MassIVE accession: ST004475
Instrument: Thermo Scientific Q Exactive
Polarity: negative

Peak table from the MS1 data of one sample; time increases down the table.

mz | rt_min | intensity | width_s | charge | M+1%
205.049 | 1.21 | 1.4e5 | 8 | - | -
381.338 | 1.21 | 8.1e4 | 3 | - | -
301.006 | 1.22 | 3.2e5 | 3 | - | -
223.134 | 1.22 | 3.0e5 | 3 | - | -
356.190 | 1.22 | 2.4e5 | 2 | - | -
377.004 | 1.22 | 2.4e5 | 3 | - | -
411.334 | 1.22 | 2.1e5 | 3 | - | -
363.202 | 1.22 | 1.5e5 | 11 | - | -
375.202 | 1.22 | 1.2e5 | 11 | - | -
498.042 | 1.22 | 1.1e5 | 8 | - | -
315.254 | 1.23 | 3.8e5 | 4 | - | -
253.217 | 1.23 | 3.7e5 | 3 | - | -
273.186 | 1.23 | 3.3e5 | 2 | - | -
227.202 | 1.23 | 3.0e5 | 3 | - | -
221.155 | 1.23 | 2.4e5 | 10 | - | -
241.217 | 1.23 | 2.4e5 | 3 | - | -
339.290 | 1.23 | 2.1e5 | 2 | - | -
211.134 | 1.23 | 1.6e5 | 12 | - | -
280.094 | 1.23 | 1.5e5 | 10 | - | -
236.096 | 1.23 | 1.0e5 | 8 | - | -
280.138 | 1.24 | 3.7e5 | 3 | - | -
299.202 | 1.24 | 3.2e5 | 5 | - | -
213.150 | 1.24 | 3.0e5 | 14 | - | -
578.346 | 1.24 | 2.9e5 | 3 | - | -
313.239 | 1.24 | 2.7e5 | 4 | - | -
304.159 | 1.24 | 2.2e5 | 3 | - | -
295.228 | 1.24 | 2.0e5 | 3 | - | -
285.207 | 1.24 | 2.0e5 | 5 | - | -
480.309 | 1.24 | 1.6e5 | 3 | - | -
361.182 | 1.24 | 1.6e5 | 9 | - | -
311.223 | 1.24 | 1.6e5 | 4 | - | -
227.165 | 1.24 | 1.3e5 | 11 | - | -
389.219 | 1.24 | 1.3e5 | 11 | - | -
180.034 | 1.24 | 1.2e5 | 10 | - | -
345.156 | 1.24 | 1.2e5 | 7 | - | -
329.161 | 1.24 | 1.1e5 | 7 | - | -
153.092 | 1.24 | 1.0e5 | 9 | - | -
359.208 | 1.24 | 8.2e4 | 4 | - | -
345.192 | 1.24 | 7.9e4 | 5 | - | -
258.153 | 1.25 | 3.8e5 | 3 | - | -
